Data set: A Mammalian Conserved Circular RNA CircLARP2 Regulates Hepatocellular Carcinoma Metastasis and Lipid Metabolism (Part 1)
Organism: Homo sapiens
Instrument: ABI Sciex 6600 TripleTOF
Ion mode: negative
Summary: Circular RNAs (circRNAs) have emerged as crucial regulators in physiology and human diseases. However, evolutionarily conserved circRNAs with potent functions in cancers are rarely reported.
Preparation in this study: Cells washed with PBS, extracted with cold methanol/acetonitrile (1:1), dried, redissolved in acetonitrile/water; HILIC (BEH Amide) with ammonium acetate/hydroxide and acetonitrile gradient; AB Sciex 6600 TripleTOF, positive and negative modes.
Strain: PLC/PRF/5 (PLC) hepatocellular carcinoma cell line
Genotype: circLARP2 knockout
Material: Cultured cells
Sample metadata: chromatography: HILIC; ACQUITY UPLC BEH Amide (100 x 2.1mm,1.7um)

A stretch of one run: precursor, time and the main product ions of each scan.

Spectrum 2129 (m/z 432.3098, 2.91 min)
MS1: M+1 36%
74.027;500,98.027;999,134.046;999,134.054;500,154.056;500,257.915;500,258.918;999,258.931;999,261.075;500,374.310;500,396.946;500,414.950;500,418.165;500,418.297;999

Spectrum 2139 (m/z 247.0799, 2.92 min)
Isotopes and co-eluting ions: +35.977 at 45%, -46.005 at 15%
59.012;250,75.009;749,75.016;250,83.049;749,83.057;749,99.923;250,100.936;999,101.058;250,116.928;250,120.981;250,130.090;250,143.054;250,145.053;500

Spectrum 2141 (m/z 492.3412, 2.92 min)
72.992;333,78.960;999,134.053;666,140.007;333,196.036;666,196.046;333,198.962;333,224.069;333,245.045;333,267.225;666,281.248;666,285.066;333,291.201;333,295.263;666,297.241;333,307.089;333,341.246;999,456.017;666

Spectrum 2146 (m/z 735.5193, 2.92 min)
281.246;36,506.314;19,683.374;15,685.521;999,686.526;81,735.519;14

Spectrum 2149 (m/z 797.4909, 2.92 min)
92.925;26,94.925;390,94.980;92,108.903;26,685.510;51,685.558;26,686.533;26,687.535;999,688.541;105,702.493;26,745.495;64,745.545;26,747.476;26,747.507;26,761.467;64,761.541;26,762.429;39,797.502;64

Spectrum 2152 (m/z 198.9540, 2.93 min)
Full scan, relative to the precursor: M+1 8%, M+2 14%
43.005;999

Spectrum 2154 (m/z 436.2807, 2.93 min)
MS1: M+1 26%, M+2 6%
78.963;889,85.028;178,101.008;178,113.020;178,119.035;355,140.012;355,142.970;178,162.038;178,178.033;178,196.042;999,229.069;178,239.236;889,259.076;178,276.088;178,347.080;178,375.236;355

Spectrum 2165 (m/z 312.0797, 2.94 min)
133.012;333,148.045;333,150.042;999,240.093;333,240.113;333,250.077;333,276.074;666

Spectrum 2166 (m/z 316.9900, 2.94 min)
41.999;666,74.027;333,116.925;999,150.040;333,150.055;333,201.101;333

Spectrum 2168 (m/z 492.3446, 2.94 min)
78.956;399,134.055;599,135.041;200,168.040;200,191.115;200,196.040;999,198.950;200,224.069;399,245.050;200,267.232;200,267.275;200,281.140;200,281.246;200,295.299;200,301.969;200,319.044;200,338.983;399,474.027;399

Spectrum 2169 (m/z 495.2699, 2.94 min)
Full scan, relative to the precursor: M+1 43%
78.955;79,121.023;79,134.045;79,152.996;79,196.030;79,203.048;79,227.023;79,267.239;396,269.231;79,281.250;317,295.301;79,298.089;79,338.981;79,477.251;158,477.285;158,492.342;999,493.350;238,495.268;238

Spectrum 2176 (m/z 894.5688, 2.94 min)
523.641;47,659.505;94,673.518;94,687.531;47,696.510;47,697.471;94,747.484;141,821.444;94,857.393;47,857.430;47,857.516;999,858.488;94,858.541;141,858.599;188,858.632;47,859.575;47,891.719;47

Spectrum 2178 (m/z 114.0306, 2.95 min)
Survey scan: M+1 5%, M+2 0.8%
42.003;999

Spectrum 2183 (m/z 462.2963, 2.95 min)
78.959;328,134.046;109,140.002;109,140.014;109,140.975;109,142.977;109,196.038;546,197.042;109,258.916;109,265.255;109,281.144;109,401.229;219,401.249;109,462.292;999

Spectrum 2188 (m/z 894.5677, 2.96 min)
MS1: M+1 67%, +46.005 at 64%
168.042;22,657.442;15,659.501;999,660.512;63,858.582;37,858.603;15,894.575;125

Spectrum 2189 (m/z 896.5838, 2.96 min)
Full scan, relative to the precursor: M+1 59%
161.040;9,659.512;222,660.505;17,763.500;9,858.566;26,858.595;17,859.563;9,860.597;164,861.615;17,893.759;9,894.322;9,894.566;165,896.576;999

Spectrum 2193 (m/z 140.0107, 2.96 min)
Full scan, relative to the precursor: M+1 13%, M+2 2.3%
42.002;999

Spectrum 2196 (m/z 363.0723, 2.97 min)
43.000;999,59.009;500,85.005;500,96.962;500,113.021;500,134.045;500,141.013;500,157.033;999,159.029;500,191.107;500,203.034;500,233.005;500,237.089;500,245.045;999,276.083;500,281.139;500,293.139;500,363.074;999

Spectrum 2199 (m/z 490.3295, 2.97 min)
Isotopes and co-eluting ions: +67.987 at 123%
78.960;144,134.042;48,152.994;48,168.051;96,224.069;191,248.976;48,253.216;370,254.209;48,256.232;96,284.267;48,401.232;48,419.249;48,455.030;48,464.318;144,473.033;48,481.262;239,490.327;999

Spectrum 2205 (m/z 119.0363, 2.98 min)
59.014;999

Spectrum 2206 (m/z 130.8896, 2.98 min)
59.015;999,85.071;500,130.886;500

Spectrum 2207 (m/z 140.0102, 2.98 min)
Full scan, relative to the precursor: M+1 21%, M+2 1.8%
41.998;999,81.955;666

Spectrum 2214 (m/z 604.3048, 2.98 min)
134.043;179,242.074;179,283.228;179,303.233;717,305.247;179,327.233;538,328.233;179,329.239;897,329.254;717,379.349;179,528.317;538,552.279;538,552.325;538,554.318;999,568.159;179,578.417;179

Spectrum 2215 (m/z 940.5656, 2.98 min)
152.884;23,327.220;46,329.234;46,528.304;23,552.289;46,552.305;46,553.316;23,554.308;46,940.561;999

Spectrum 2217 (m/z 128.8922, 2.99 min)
79.962;999,80.963;999

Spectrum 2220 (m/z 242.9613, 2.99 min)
42.000;999,78.959;500,224.947;500

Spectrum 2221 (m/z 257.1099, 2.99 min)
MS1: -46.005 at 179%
137.017;999,214.056;500,221.857;250

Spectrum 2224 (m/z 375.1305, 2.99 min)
141.065;333,189.073;666,207.076;333,241.069;999,243.061;333,243.092;999

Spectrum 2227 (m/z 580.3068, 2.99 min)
242.072;105,281.222;105,281.248;752,303.233;315,305.223;105,305.242;420,366.052;105,490.302;105,490.315;315,490.336;420,506.327;999,522.250;105,528.285;105,528.314;210,530.318;524,530.344;105

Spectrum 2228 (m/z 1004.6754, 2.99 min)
281.236;116,303.240;174,304.234;58,305.233;58,506.324;116,506.349;116,528.288;58,530.321;116,530.341;58,580.376;58,968.675;116,1001.485;58,1004.681;999
